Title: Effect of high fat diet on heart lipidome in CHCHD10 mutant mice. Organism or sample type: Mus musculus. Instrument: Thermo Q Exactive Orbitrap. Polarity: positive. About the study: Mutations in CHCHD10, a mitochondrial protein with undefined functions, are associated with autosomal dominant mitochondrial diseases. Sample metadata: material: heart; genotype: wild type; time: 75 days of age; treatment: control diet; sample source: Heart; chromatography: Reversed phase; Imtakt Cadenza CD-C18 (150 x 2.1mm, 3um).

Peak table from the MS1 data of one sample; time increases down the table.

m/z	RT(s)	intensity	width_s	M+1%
381.3510	1383	1.2e6	5	-
367.3355	1383	6.2e5	8	-
355.2263	1383	5.9e5	7	-
781.6123	1383	5.7e5	7	-
475.4293	1383	5.7e5	6	-
271.2415	1383	5.1e5	8	-
440.2875	1383	3.7e5	5	-
853.6804	1385	5.9e6	11	-
777.6166	1385	4.7e6	8	72
699.5336	1385	3.5e6	8	58
599.5533	1385	2.6e6	9	-
387.2525	1385	2.5e6	9	-
549.3934	1385	2.1e6	8	46
563.4091	1385	1.9e6	9	-
413.2681	1385	1.6e6	8	-
823.6565	1385	1.4e6	11	-
319.1901	1385	1.4e6	6	-
463.4294	1385	1.4e6	7	-
611.5550	1385	1.2e6	7	-
273.2572	1385	1.1e6	7	-
381.2422	1385	1.1e6	5	-
590.4280	1385	1.1e6	6	-
940.7938	1385	1.0e6	36	-
531.4927	1385	1.0e6	5	-
313.2885	1385	9.8e5	8	-
359.2216	1385	5.0e5	6	-
762.5962	1385	4.6e5	32	-
345.2056	1385	4.6e5	7	-
975.8771	1386	2.5e6	20	-
657.4869	1386	1.5e6	8	-
259.2418	1386	1.2e6	7	-
750.5573	1386	9.4e5	5	-
263.1275	1386	8.4e5	7	-
546.5111	1386	7.5e5	9	-
828.6837	1387	4.3e6	7	60
678.6755	1387	2.0e6	8	42
615.5338	1387	1.2e6	27	-
636.6645	1387	1.1e6	7	-
938.7791	1387	8.2e5	37	-
737.0571	1387	8.0e5	11	-
637.6673	1387	7.7e5	5	-
617.5129	1387	7.4e5	19	-
285.2573	1387	7.1e5	7	-
873.7509	1388	1.9e6	22	86
847.7347	1388	7.1e5	4	-
1018.8196	1388	6.6e5	7	-
1016.7679	1388	6.4e5	5	-
974.8721	1389	3.2e6	15	-
698.6277	1389	2.3e6	9	48
1000.8880	1389	1.6e6	22	60
908.8260	1389	8.7e5	14	-
890.7261	1389	7.1e5	6	54
636.5549	1389	4.6e5	6	-
750.6596	1390	2.8e6	12	54
815.6963	1390	2.7e6	11	-
934.8431	1390	2.4e6	13	-
944.8254	1390	2.2e6	20	66
960.8581	1390	2.2e6	14	90
383.3303	1390	2.0e6	7	28
986.8727	1390	1.2e6	14	68
811.6022	1390	8.0e5	24	-
761.5875	1390	7.7e5	23	-
732.7213	1390	6.8e5	7	-
824.7314	1390	6.5e5	6	-
782.5690	1390	5.3e5	21	-
616.5369	1390	5.2e5	6	-
638.5706	1390	4.6e5	13	-
913.7660	1390	4.5e5	5	-
640.5866	1390	4.4e5	5	-
877.7838	1392	5.3e6	8	72
948.8565	1392	4.6e6	26	67
976.8882	1392	4.6e6	20	65
962.8735	1392	3.2e6	20	64
950.8702	1392	3.2e6	8	39
964.8888	1392	2.7e6	7	53
899.7660	1392	2.5e6	18	67
935.8475	1392	2.3e6	11	78
903.7995	1392	2.2e6	8	90
339.2889	1392	1.7e6	46	-
990.9056	1392	1.1e6	7	-
648.7371	1392	1.0e6	7	-
966.7525	1392	1.0e6	9	86
852.7674	1392	9.9e5	26	-
940.7377	1392	9.5e5	5	-
706.6697	1392	7.4e5	6	-
931.8080	1392	6.7e5	6	-
668.6172	1392	6.5e5	6	-
621.5444	1392	6.5e5	6	-
902.7808	1392	6.4e5	11	-
341.3047	1392	5.7e5	7	-
385.2734	1392	5.0e5	7	-
614.5714	1392	4.5e5	12	-
808.5810	1392	4.2e5	21	-
994.8195	1392	4.0e5	6	-
864.7124	1392	3.9e5	5	-
629.5495	1393	5.2e6	20	56
859.7723	1393	2.7e6	8	74
942.7529	1393	2.7e6	18	61
1032.8340	1393	2.4e6	9	64
842.7070	1393	2.3e6	8	63
885.7886	1393	2.2e6	12	59
552.5061	1393	1.5e6	11	-
851.7681	1393	1.1e6	13	-
989.8924	1393	9.7e5	20	-
808.7014	1393	8.4e5	12	72
925.7816	1393	7.0e5	12	-
642.6028	1393	6.7e5	8	-
794.6441	1393	5.5e5	8	-
909.8285	1393	5.4e5	11	-
910.8375	1393	5.2e5	9	-
793.5556	1393	5.0e5	19	-
782.6855	1393	4.0e5	7	-
992.7687	1394	5.4e6	7	60
493.4247	1394	1.3e6	8	-
724.7154	1394	1.2e6	9	60
523.4715	1394	5.6e5	12	-
862.7822	1394	4.0e5	6	-
908.7886	1395	6.4e6	13	51
834.7535	1395	3.6e6	9	60
848.7690	1395	3.5e6	11	59
465.3934	1395	2.6e6	9	35
776.6749	1395	2.3e6	12	73
802.6904	1395	1.5e6	11	43
631.5646	1395	1.2e6	19	37
467.4093	1395	9.7e5	7	-
789.6187	1395	6.4e5	11	-
388.3416	1395	6.3e5	35	-
956.8025	1395	5.4e5	9	60
937.8194	1395	4.8e5	13	-
660.9521	1395	4.2e5	18	-
822.7141	1395	2.5e5	8	-
439.3777	1396	3.2e6	9	32
1070.8496	1396	2.2e6	11	72
781.7103	1396	1.8e6	11	-
820.7389	1396	1.7e6	9	-
834.7159	1396	1.2e6	13	42
769.6308	1396	1.1e6	11	55
680.6907	1396	1.1e6	8	56
522.5606	1396	8.2e5	7	-
807.7249	1396	7.5e5	15	-
943.8102	1396	6.3e5	17	-
998.8690	1396	6.2e5	8	-
367.3357	1396	6.2e5	7	-
468.4128	1396	5.0e5	7	-
876.7996	1396	4.6e5	5	-
871.8038	1396	4.2e5	13	-
589.5184	1396	4.1e5	15	-
371.3151	1398	3.9e6	324	30
796.7356	1398	2.5e6	11	60
437.3619	1398	2.1e6	10	31
743.6147	1398	2.0e6	9	44
916.7400	1398	1.3e6	13	54
861.7743	1398	1.3e6	12	-
1008.8343	1398	1.2e6	10	57
491.4094	1398	9.6e5	8	-
1019.7878	1398	7.8e5	13	-
836.6106	1398	5.3e5	7	-
604.6025	1398	3.8e5	12	-
934.8004	1399	2.9e6	14	58
782.7211	1399	2.9e6	10	44
580.5378	1399	9.8e5	12	-
662.9470	1399	8.5e5	62	-
759.5894	1399	8.4e5	7	-
776.7485	1399	8.3e5	8	-
811.7204	1399	4.8e5	20	-
773.6647	1399	4.2e5	10	-
750.6958	1399	3.9e5	10	-
736.0604	1399	3.8e5	13	-
605.5477	1400	5.1e6	29	42
802.7638	1400	1.3e6	8	44
411.3464	1400	1.2e6	11	32
875.7907	1400	8.4e5	9	-
717.5994	1400	7.9e5	8	29
1059.8483	1400	7.8e5	17	-
901.8049	1400	7.4e5	6	-
837.5211	1401	3.9e6	7	48
840.7068	1401	3.8e6	8	55
836.7313	1401	2.7e6	11	61
1002.9038	1401	2.0e6	24	77
856.7230	1401	1.8e6	13	57
988.8888	1401	1.5e6	12	-
1018.7845	1401	1.3e6	7	-
933.8277	1401	1.1e6	23	-
942.8083	1401	9.7e5	23	-
1044.7993	1401	7.5e5	10	-
828.7789	1401	5.0e5	10	-
768.5525	1401	4.4e5	17	-
996.8368	1401	4.4e5	8	-
866.7224	1402	5.5e6	11	61
862.7475	1402	5.0e6	11	63
889.7671	1402	3.3e6	12	-
724.6808	1402	1.3e6	8	53
619.5290	1402	8.2e5	11	-
792.5530	1402	7.9e5	35	-
821.6618	1402	6.0e5	11	53
1046.8520	1402	5.6e5	11	101
734.5699	1402	5.0e5	14	-
412.4504	1402	4.9e5	6	-
946.8417	1404	6.6e6	10	58
906.8124	1404	1.9e6	32	-
338.3413	1404	8.0e5	18	-
698.6647	1404	7.5e5	7	42
940.7925	1404	7.3e5	14	82
912.7621	1404	6.6e5	7	-
1030.9358	1404	6.0e5	8	67
973.8595	1404	5.9e5	8	-
847.6780	1404	5.5e5	12	-
913.8070	1404	4.4e5	7	-
663.6279	1404	4.2e5	6	-
970.8196	1404	3.6e5	5	-
739.0546	1404	3.5e5	5	-
473.3987	1404	3.0e5	23	-
664.9448	1404	2.9e5	19	-
482.4046	1404	2.7e5	17	-
752.6752	1405	5.0e6	10	56
726.6594	1405	1.7e6	12	44
932.8275	1405	1.0e6	23	-
991.9081	1405	8.6e5	21	-
691.6589	1405	6.3e5	7	-
647.6325	1405	5.5e5	11	-
682.6696	1405	5.5e5	7	-
313.2735	1405	5.5e5	14	-
661.9509	1405	5.1e5	17	-
751.5611	1405	4.1e5	18	-
624.6284	1405	3.2e5	10	-
876.7683	1405	3.0e5	10	-
490.4251	1405	2.9e5	10	-
798.6714	1406	4.7e6	13	54
779.6944	1406	2.7e6	17	-
1084.8661	1406	1.9e6	11	90
781.6483	1406	1.8e6	6	56
1004.9188	1406	1.8e6	23	63
665.6433	1406	1.2e6	8	54
926.8178	1406	6.9e5	11	-
978.8472	1406	6.7e5	8	-
952.8314	1406	6.7e5	8	83
901.7825	1406	6.4e5	10	-
787.6033	1406	4.7e5	21	-
676.9994	1406	3.5e5	8	-
738.0585	1406	3.4e5	18	-
967.8120	1406	3.2e5	11	-
881.7987	1406	3.1e5	10	-
689.6430	1406	3.1e5	10	-
597.4869	1406	3.0e5	14	-
769.5566	1406	3.0e5	12	-
695.0107	1406	3.0e5	7	-
639.6278	1406	2.9e5	5	-
622.6135	1406	2.5e5	13	-
633.5302	1406	2.5e5	14	-
853.7683	1406	2.5e5	6	-
805.7093	1407	2.5e6	16	-
1020.7988	1407	1.3e6	12	90
1028.8616	1407	5.0e5	5	100
958.8409	1407	4.0e5	20	-
830.7217	1408	2.7e6	11	66
856.7381	1408	1.8e6	8	-
905.8146	1408	1.4e6	10	-
1010.8496	1408	7.1e5	10	-
873.6927	1408	6.8e5	8	-
949.7263	1408	5.8e5	5	-
1060.8648	1408	5.5e5	13	59
992.9193	1408	5.2e5	8	-
1051.9132	1408	4.8e5	8	-
927.7987	1408	4.7e5	7	-
618.5131	1408	4.0e5	12	-
778.7636	1408	3.6e5	8	-
962.8303	1410	1.0e6	6	66
391.2837	1410	9.2e5	27	-
872.7452	1410	8.2e5	6	-
984.8347	1410	7.4e5	8	79
778.6907	1411	5.3e6	14	-
804.7067	1411	3.8e6	13	-
936.8197	1411	2.8e6	10	69
1011.8534	1411	7.5e5	7	-
752.7484	1411	7.1e5	4	-
848.7669	1412	2.2e6	8	76
885.6709	1412	1.9e6	6	76
907.7275	1412	1.9e6	7	56
857.7410	1412	1.4e6	7	-
550.4903	1412	1.3e6	7	-
713.5500	1412	1.3e6	10	-
535.3776	1412	9.9e5	7	-
841.7674	1412	9.3e5	13	-
708.7203	1412	7.8e5	5	-
467.3151	1412	7.3e5	8	-
836.7681	1413	6.4e6	10	64
521.4562	1413	5.1e6	8	34
493.4246	1413	4.0e6	8	41
771.6461	1413	3.4e6	8	50
467.4088	1413	2.3e6	8	34
809.7401	1413	1.8e6	8	-
823.7573	1413	1.7e6	8	-
965.8128	1413	1.2e6	7	-
781.6113	1413	1.0e6	7	-
671.5030	1413	1.0e6	10	-
645.4878	1413	9.4e5	10	-
547.4716	1414	5.5e6	10	35
797.6633	1414	4.8e6	10	-
874.7859	1414	2.6e6	10	55
495.4408	1414	2.4e6	7	38
519.4402	1414	1.6e6	10	41
964.8104	1414	1.2e6	6	-
840.6555	1414	1.1e6	8	-
831.7984	1414	9.1e5	7	-
603.4396	1414	8.9e5	6	-
577.4250	1414	8.3e5	7	-
775.6803	1414	7.5e5	10	-
888.7994	1416	5.9e6	11	62
823.6772	1416	5.2e6	12	62
824.7689	1416	2.5e6	8	63
810.7525	1416	2.0e6	8	42
951.7984	1416	1.8e6	10	-
840.7623	1416	1.4e6	10	-
839.6513	1416	1.2e6	10	-
801.6930	1416	1.1e6	12	78
830.7941	1416	1.0e6	10	-
828.7158	1416	8.7e5	13	-
573.4873	1417	4.2e6	11	33
545.4559	1417	1.0e6	7	-
960.8573	1417	9.0e5	16	95
849.6937	1418	6.0e6	12	65
804.7781	1418	1.6e6	14	-
865.5534	1418	1.6e6	5	61
935.8430	1418	7.2e5	7	-
914.8157	1419	5.8e6	11	64
948.8553	1419	3.8e6	8	78
886.7844	1419	2.4e6	18	70
827.7096	1419	2.0e6	8	-
1022.8133	1419	2.0e6	12	84
926.8149	1419	1.7e6	11	-
891.6854	1419	1.7e6	12	-
839.7529	1419	1.6e6	10	-
571.4713	1419	1.3e6	4	-
550.5918	1419	1.2e6	11	-
866.6689	1419	1.0e6	6	-
901.7240	1420	5.2e6	12	53
980.8632	1420	4.0e6	12	71
966.8480	1420	2.9e6	10	68
952.8307	1420	1.4e6	10	-
975.8753	1420	1.3e6	10	-
532.4109	1420	1.1e6	10	-
854.7290	1420	1.1e6	11	-
899.7075	1420	9.3e5	10	-
597.4877	1420	6.6e5	8	-
875.7084	1422	6.3e6	12	68
940.8310	1422	4.1e6	12	71
951.7389	1422	2.5e6	8	75
900.7990	1422	2.2e6	11	81
1030.8794	1422	1.8e6	7	62
990.8472	1422	1.6e6	8	65
978.8457	1422	1.2e6	12	57
1016.8637	1422	9.5e5	7	91
964.8339	1422	7.9e5	8	-
962.8178	1422	7.0e5	6	-
754.6910	1423	3.1e6	14	45
1004.8632	1423	2.0e6	8	72
853.7276	1423	1.2e6	12	-
372.3187	1423	1.1e6	13	-
967.7148	1423	9.7e5	6	-
927.8194	1423	8.4e5	10	-
788.6144	1423	6.3e5	5	73
925.7241	1424	2.4e6	10	64
938.8146	1424	2.1e6	10	61
982.8696	1424	1.1e6	11	-
941.6991	1424	7.1e5	6	-
912.7996	1425	2.3e6	12	-
426.4662	1425	1.3e6	8	-
892.6836	1425	1.1e6	10	-
651.5335	1425	5.6e5	7	-
953.7517	1426	1.4e6	8	-
992.8621	1426	1.4e6	6	-
934.7836	1426	1.3e6	8	-
910.7826	1426	1.2e6	10	-
937.7946	1426	7.5e5	7	-
1032.8912	1428	1.1e6	8	-
1018.8761	1428	7.9e5	6	-
841.6654	1429	3.2e6	12	-
927.7394	1429	3.2e6	7	53
837.7707	1429	1.7e6	5	-
799.6762	1430	5.0e6	10	55
803.7095	1430	2.8e6	8	-
1025.8346	1430	1.7e6	6	-
838.7820	1431	3.2e6	12	-
851.7852	1431	3.0e6	8	-
868.7927	1431	2.3e6	7	-
829.7267	1432	5.1e6	13	-
495.4400	1432	3.7e6	7	38
830.7281	1434	4.9e6	11	-
574.4906	1435	5.4e6	6	-
867.6811	1435	3.2e6	16	-
852.7980	1435	2.8e6	12	82
855.7423	1436	5.6e6	11	72
600.5069	1436	5.3e6	6	-
940.8305	1436	2.6e6	5	-
954.8446	1437	3.4e6	6	77
866.7787	1438	5.2e6	10	62
914.8145	1438	4.5e6	16	-
881.7578	1438	4.0e6	10	48
1032.8910	1438	3.5e6	10	32
992.8623	1438	2.9e6	7	-
